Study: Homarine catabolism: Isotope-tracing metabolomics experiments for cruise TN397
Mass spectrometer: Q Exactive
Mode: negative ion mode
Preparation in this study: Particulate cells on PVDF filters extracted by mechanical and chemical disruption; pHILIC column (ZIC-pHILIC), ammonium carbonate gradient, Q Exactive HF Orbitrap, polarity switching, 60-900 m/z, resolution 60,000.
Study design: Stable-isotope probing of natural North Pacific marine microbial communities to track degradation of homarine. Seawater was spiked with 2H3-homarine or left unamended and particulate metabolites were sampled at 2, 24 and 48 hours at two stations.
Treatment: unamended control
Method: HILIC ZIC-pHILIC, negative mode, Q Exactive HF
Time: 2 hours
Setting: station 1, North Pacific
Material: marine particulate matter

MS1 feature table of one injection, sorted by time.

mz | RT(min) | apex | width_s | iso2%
96.9837 | 2.71 | 5.3e4 | 18 | -
164.0650 | 2.72 | 5.6e4 | 9 | -
123.0666 | 2.74 | 2.1e5 | 14 | -
97.0032 | 2.74 | 6.5e4 | 15 | -
85.0032 | 2.74 | 6.3e4 | 13 | -
201.0889 | 2.74 | 4.8e4 | 13 | -
66.0166 | 2.77 | 7.7e4 | 20 | -
91.0389 | 2.77 | 7.1e4 | 48 | -
129.0298 | 2.83 | 4.7e4 | 14 | -
61.0015 | 2.86 | 3.4e5 | 9 | -
229.0844 | 2.86 | 5.7e4 | 6 | -
105.9825 | 2.86 | 4.6e4 | 5 | -
117.0197 | 2.88 | 1.6e5 | 23 | -
94.0399 | 2.88 | 1.4e5 | 73 | -
146.0464 | 2.88 | 1.3e5 | 7 | -
228.0888 | 2.88 | 1.2e5 | 8 | -
200.0573 | 2.88 | 8.4e4 | 15 | -
124.0588 | 2.88 | 6.0e4 | 12 | -
164.0570 | 2.88 | 5.8e4 | 27 | -
176.0935 | 2.88 | 5.8e4 | 17 | -
137.0541 | 2.88 | 5.5e4 | 7 | -
184.0623 | 2.89 | 1.5e5 | 15 | -
122.0713 | 2.89 | 1.4e5 | 5 | -
200.0938 | 2.91 | 1.8e5 | 6 | -
152.0457 | 2.91 | 1.4e5 | 17 | -
112.0506 | 2.91 | 1.4e5 | 4 | -
188.0572 | 2.91 | 1.3e5 | 7 | -
204.0887 | 2.91 | 1.3e5 | 6 | -
179.0569 | 2.91 | 1.0e5 | 37 | -
150.0300 | 2.91 | 1.0e5 | 39 | -
159.0304 | 2.91 | 1.0e5 | 12 | -
211.0736 | 2.91 | 9.7e4 | 8 | -
243.0999 | 2.91 | 9.6e4 | 6 | -
187.0733 | 2.91 | 8.3e4 | 14 | -
237.0892 | 2.91 | 7.6e4 | 15 | -
93.0197 | 2.91 | 7.0e4 | 12 | -
239.1400 | 2.91 | 6.8e4 | 37 | -
178.0616 | 2.91 | 6.6e4 | 7 | -
191.0568 | 2.91 | 6.5e4 | 16 | -
170.0466 | 2.91 | 6.3e4 | 21 | -
122.0544 | 2.91 | 6.2e4 | 8 | -
96.0192 | 2.91 | 6.2e4 | 32 | -
176.0571 | 2.91 | 6.1e4 | 32 | -
218.1047 | 2.91 | 5.2e4 | 17 | -
239.1129 | 2.91 | 5.0e4 | 98 | -
149.0347 | 2.91 | 4.8e4 | 10 | -
213.0733 | 2.92 | 8.7e4 | 7 | -
103.0291 | 2.92 | 8.3e4 | 24 | -
119.0478 | 2.92 | 6.9e4 | 7 | -
242.1046 | 2.92 | 6.0e4 | 7 | -
222.9697 | 2.92 | 5.2e4 | 14 | -
179.0933 | 2.92 | 5.2e4 | 7 | -
215.1048 | 2.92 | 4.9e4 | 14 | -
136.9904 | 2.94 | 7.8e4 | 19 | -
241.0844 | 2.94 | 6.7e4 | 12 | -
223.0736 | 2.94 | 5.4e4 | 26 | -
186.1131 | 2.95 | 7.8e4 | 13 | -
99.0553 | 3.02 | 6.2e4 | 56 | -
138.0664 | 3.03 | 4.9e5 | 6 | -
137.0460 | 3.03 | 1.3e5 | 8 | -
84.0443 | 3.03 | 1.2e5 | 8 | -
227.1049 | 3.03 | 8.0e4 | 9 | -
126.0299 | 3.03 | 7.0e4 | 41 | -
149.0541 | 3.03 | 6.2e4 | 31 | -
139.0616 | 3.03 | 5.8e4 | 19 | -
154.0613 | 3.03 | 5.5e4 | 6 | -
134.0544 | 3.05 | 7.4e4 | 16 | -
85.0032 | 3.05 | 6.1e4 | 16 | -
61.0051 | 3.05 | 5.2e4 | 10 | -
192.9129 | 3.08 | 7.7e4 | 11 | -
126.0663 | 3.08 | 5.4e4 | 6 | -
110.0355 | 3.11 | 2.7e5 | 5 | -
111.0077 | 3.11 | 4.7e4 | 7 | -
248.7665 | 3.12 | 8.7e4 | 8 | -
119.0434 | 3.12 | 4.8e4 | 13 | -
83.0433 | 3.14 | 8.8e4 | 80 | -
178.0265 | 3.14 | 7.4e4 | 17 | -
78.9177 | 3.14 | 7.2e4 | 18 | -
249.1826 | 3.14 | 6.2e4 | 10 | -
243.0999 | 3.14 | 5.5e4 | 12 | -
158.0351 | 3.14 | 5.1e4 | 7 | -
191.0568 | 3.15 | 6.4e4 | 16 | -
93.0195 | 3.15 | 5.8e4 | 8 | -
131.0605 | 3.15 | 5.4e4 | 14 | -
139.0059 | 3.15 | 5.3e4 | 8 | -
151.0505 | 3.15 | 5.0e4 | 26 | -
143.0705 | 3.15 | 4.9e4 | 9 | -
122.0350 | 3.17 | 6.0e5 | 8 | -
138.0664 | 3.17 | 4.3e5 | 8 | -
186.0780 | 3.17 | 4.0e5 | 9 | -
67.0289 | 3.17 | 3.6e5 | 13 | -
65.9974 | 3.17 | 3.2e5 | 48 | -
98.0236 | 3.17 | 2.6e5 | 118 | -
125.0346 | 3.17 | 2.5e5 | 30 | -
189.0777 | 3.17 | 2.3e5 | 45 | -
84.0192 | 3.17 | 2.2e5 | 25 | -
104.0243 | 3.17 | 2.2e5 | 6 | -
119.0604 | 3.17 | 2.1e5 | 8 | -
110.9746 | 3.17 | 2.0e5 | 16 | -
148.0620 | 3.17 | 2.0e5 | 30 | -
225.0891 | 3.17 | 1.5e5 | 10 | -
191.0933 | 3.17 | 1.4e5 | 12 | -
84.0273 | 3.17 | 1.4e5 | 22 | -
140.0456 | 3.17 | 1.3e5 | 31 | -
199.0734 | 3.17 | 1.2e5 | 26 | -
94.0035 | 3.17 | 1.2e5 | 5 | -
138.0300 | 3.17 | 1.2e5 | 15 | -
149.0824 | 3.17 | 1.1e5 | 18 | -
151.0617 | 3.17 | 1.1e5 | 8 | -
109.0509 | 3.17 | 1.1e5 | 6 | -
213.0119 | 3.17 | 1.1e5 | 31 | -
196.0625 | 3.17 | 1.1e5 | 14 | -
68.0242 | 3.17 | 8.9e4 | 52 | -
126.0299 | 3.17 | 8.5e4 | 6 | -
110.0237 | 3.17 | 8.2e4 | 6 | -
101.0345 | 3.17 | 7.9e4 | 20 | -
88.0393 | 3.17 | 7.8e4 | 53 | -
193.0727 | 3.17 | 7.6e4 | 30 | -
229.0844 | 3.17 | 6.9e4 | 5 | -
106.0970 | 3.17 | 6.6e4 | 20 | -
137.0711 | 3.17 | 6.5e4 | 50 | -
154.0613 | 3.17 | 6.3e4 | 9 | -
172.0703 | 3.17 | 6.0e4 | 12 | -
108.0444 | 3.17 | 6.0e4 | 6 | -
215.1048 | 3.17 | 5.6e4 | 11 | -
200.0573 | 3.17 | 5.5e4 | 6 | -
160.9718 | 3.17 | 5.2e4 | 14 | -
165.0408 | 3.17 | 5.1e4 | 16 | -
61.0011 | 3.19 | 4.9e5 | 16 | -
161.0825 | 3.19 | 2.3e5 | 27 | -
216.0888 | 3.19 | 1.4e5 | 22 | -
176.0823 | 3.19 | 9.2e4 | 42 | -
105.9825 | 3.19 | 8.9e4 | 12 | -
201.0890 | 3.19 | 8.2e4 | 41 | -
178.0616 | 3.19 | 6.7e4 | 43 | -
123.0302 | 3.19 | 5.6e4 | 12 | -
97.0509 | 3.19 | 5.4e4 | 6 | -
116.9334 | 3.22 | 6.9e4 | 47 | -
214.0806 | 3.23 | 1.2e5 | 12 | -
117.0910 | 3.25 | 7.1e4 | 27 | -
238.1276 | 3.25 | 5.8e4 | 16 | -
147.0556 | 3.25 | 5.8e4 | 26 | -
227.1050 | 3.25 | 5.6e4 | 19 | -
134.0462 | 3.25 | 5.5e4 | 11 | -
221.1544 | 3.25 | 5.3e4 | 11 | -
139.0060 | 3.26 | 1.6e5 | 6 | -
155.0012 | 3.26 | 1.2e5 | 20 | -
122.0237 | 3.26 | 1.2e5 | 18 | -
61.0041 | 3.26 | 8.4e4 | 17 | -
222.9699 | 3.26 | 5.7e4 | 20 | -
84.9500 | 3.28 | 1.5e5 | 13 | -
473.2832 | 3.28 | 5.6e4 | 6 | -
82.9530 | 3.29 | 3.8e5 | 12 | -
164.0570 | 3.29 | 6.7e4 | 30 | -
117.0196 | 3.31 | 1.3e5 | 6 | -
61.2216 | 3.31 | 5.5e4 | 10 | -
160.0702 | 3.31 | 4.8e4 | 11 | -
109.9409 | 3.32 | 9.0e4 | 85 | -
116.0343 | 3.32 | 7.1e4 | 10 | -
85.0032 | 3.32 | 7.1e4 | 11 | -
189.0889 | 3.32 | 7.1e4 | 33 | -
108.0446 | 3.32 | 5.0e4 | 7 | -
61.0271 | 3.34 | 1.4e5 | 30 | -
82.0480 | 3.37 | 6.5e4 | 6 | -
229.0844 | 3.39 | 5.3e4 | 7 | -
249.0980 | 3.40 | 7.3e4 | 16 | -
66.0166 | 3.40 | 5.7e4 | 21 | -
115.0139 | 3.40 | 5.7e4 | 13 | -
61.0020 | 3.42 | 3.8e5 | 8 | -
170.0464 | 3.42 | 5.5e4 | 12 | -
208.6119 | 3.42 | 5.5e4 | 8 | -
207.0877 | 3.42 | 5.2e4 | 20 | -
103.0390 | 3.44 | 3.8e5 | 21 | -
84.0079 | 3.45 | 2.1e5 | 11 | -
61.0359 | 3.45 | 1.5e5 | 24 | -
61.0039 | 3.45 | 7.2e4 | 10 | -
126.0662 | 3.45 | 7.1e4 | 23 | -
125.0539 | 3.45 | 5.4e4 | 8 | -
152.0821 | 3.45 | 4.8e4 | 6 | -
131.0434 | 3.47 | 1.3e5 | 6 | -
147.0556 | 3.47 | 6.9e4 | 18 | -
193.0727 | 3.47 | 6.0e4 | 7 | -
205.0726 | 3.47 | 5.8e4 | 5 | -
149.0711 | 3.47 | 5.0e4 | 10 | -
242.1046 | 3.47 | 4.9e4 | 10 | -
170.9962 | 3.48 | 7.3e4 | 96 | -
99.0439 | 3.48 | 5.0e4 | 12 | -
111.0077 | 3.48 | 4.7e4 | 15 | -
129.0183 | 3.50 | 8.4e4 | 10 | -
239.1399 | 3.50 | 6.9e4 | 33 | -
214.0811 | 3.51 | 9.0e4 | 7 | -
125.0710 | 3.51 | 8.5e4 | 47 | -
96.0192 | 3.51 | 6.5e4 | 15 | -
115.0390 | 3.53 | 2.5e5 | 30 | -
87.0076 | 3.53 | 2.1e5 | 49 | -
238.1277 | 3.53 | 7.3e4 | 8 | -
223.0736 | 3.53 | 6.5e4 | 19 | -
248.7663 | 3.54 | 7.6e4 | 13 | -
200.0574 | 3.54 | 5.1e4 | 14 | -
129.0297 | 3.54 | 4.9e4 | 22 | -
